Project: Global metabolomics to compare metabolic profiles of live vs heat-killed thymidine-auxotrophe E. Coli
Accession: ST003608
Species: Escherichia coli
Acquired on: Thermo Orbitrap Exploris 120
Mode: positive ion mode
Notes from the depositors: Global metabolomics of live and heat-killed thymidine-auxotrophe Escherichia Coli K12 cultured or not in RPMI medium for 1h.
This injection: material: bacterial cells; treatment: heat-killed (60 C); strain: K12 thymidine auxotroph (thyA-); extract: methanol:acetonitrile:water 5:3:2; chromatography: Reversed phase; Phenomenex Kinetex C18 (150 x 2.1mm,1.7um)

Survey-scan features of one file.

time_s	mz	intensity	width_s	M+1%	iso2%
42	81.521	6.0e5	4	-	-
42	125.986	1.7e5	5	-	-
42	131.930	6.7e4	4	-	-
42	103.019	3.8e4	7	-	-
42	74.096	3.8e4	2	-	-
42	172.956	3.9e5	5	5	32
42	229.907	8.9e4	4	-	-
42	236.957	8.1e4	6	-	-
43	195.968	7.6e4	6	-	-
43	291.907	5.3e4	5	-	-
43	234.957	1.1e5	7	-	-
43	181.996	4.8e4	4	-	-
43	97.534	3.8e4	8	-	-
43	111.020	9.0e5	5	5	-
43	193.930	1.3e5	7	-	-
43	211.941	6.6e4	9	-	-
43	218.984	6.4e4	6	-	-
43	112.018	3.7e5	2	-	-
43	177.958	4.6e4	6	-	-
43	83.037	4.3e4	6	-	-
43	106.520	3.6e4	7	-	-
44	202.078	8.3e5	3	-	-
44	141.114	5.9e5	8	-	-
44	128.951	2.1e5	7	-	-
44	224.948	9.6e4	7	-	-
44	145.990	4.4e4	7	-	-
44	168.983	1.1e5	7	-	-
44	127.979	7.6e4	7	-	-
44	101.509	6.9e4	50	-	-
44	186.009	4.9e4	11	-	-
44	173.977	4.7e4	16	-	-
44	210.009	4.4e4	8	-	-
45	100.510	4.5e5	2	-	-
45	170.982	1.2e5	13	-	-
45	134.039	3.6e4	6	-	-
45	154.990	3.3e5	17	-	-
45	159.969	2.4e5	5	-	-
45	182.029	1.8e5	8	6	9
46	173.980	8.9e4	14	-	-
46	105.520	7.6e4	9	-	-
46	140.996	5.3e4	13	-	-
46	162.993	3.4e4	13	-	-
46	99.531	3.1e5	5	-	-
46	190.988	2.8e5	15	-	-
46	214.004	1.5e5	15	-	-
46	102.536	4.6e4	16	-	-
46	81.521	8.2e5	5	-	-
46	202.078	8.2e5	3	-	-
46	182.985	6.5e5	6	-	-
46	159.969	2.7e5	1	3	-
46	118.528	1.5e5	8	-	-
46	91.505	9.0e4	10	-	-
46	120.536	3.9e4	16	-	-
47	186.993	1.2e5	10	8	-
47	144.982	7.7e4	18	-	-
47	142.967	6.0e4	15	-	-
47	186.981	8.4e4	61	-	-
47	182.985	5.8e5	1	-	-
47	90.507	2.5e5	8	-	-
47	109.515	3.4e4	6	-	-
47	100.510	4.9e5	1	-	-
47	70.013	2.7e5	13	-	-
47	119.086	1.4e5	3	-	-
47	112.520	3.7e4	5	-	-
48	128.951	2.2e5	7	-	-
48	73.532	1.2e5	17	-	-
48	143.959	3.8e4	36	-	-
49	112.018	3.7e5	1	-	-
49	98.014	1.0e5	40	-	-
49	181.996	6.1e4	9	-	-
49	100.510	5.2e5	2	-	-
49	186.956	1.5e5	4	5	-
49	169.977	1.5e5	25	-	-
49	210.060	3.6e4	12	-	-
49	84.081	9.7e5	7	-	-
49	202.078	8.3e5	2	-	-
49	90.009	1.2e5	11	-	-
49	119.086	1.6e5	5	-	-
49	168.013	8.7e4	12	-	-
49	126.972	7.8e4	61	-	-
49	68.994	7.0e4	11	-	-
50	113.964	4.8e5	9	-	-
50	99.531	2.9e5	10	-	-
50	111.020	8.6e5	2	-	-
50	112.018	3.7e5	3	-	-
50	155.975	4.0e4	60	-	-
50	108.518	6.7e4	25	-	-
50	119.528	4.3e4	48	-	-
50	82.022	3.9e4	12	-	-
51	202.078	8.1e5	1	-	-
51	159.969	2.7e5	2	4	15
51	143.997	7.6e4	62	-	-
51	146.961	6.5e4	22	-	-
52	118.528	1.4e5	5	-	-
52	100.510	5.3e5	4	-	-
53	186.956	2.7e5	4	-	-
53	68.994	8.1e4	4	-	-
53	235.960	3.4e4	12	-	-
54	77.999	1.5e5	17	-	-
54	139.963	4.2e4	56	-	-
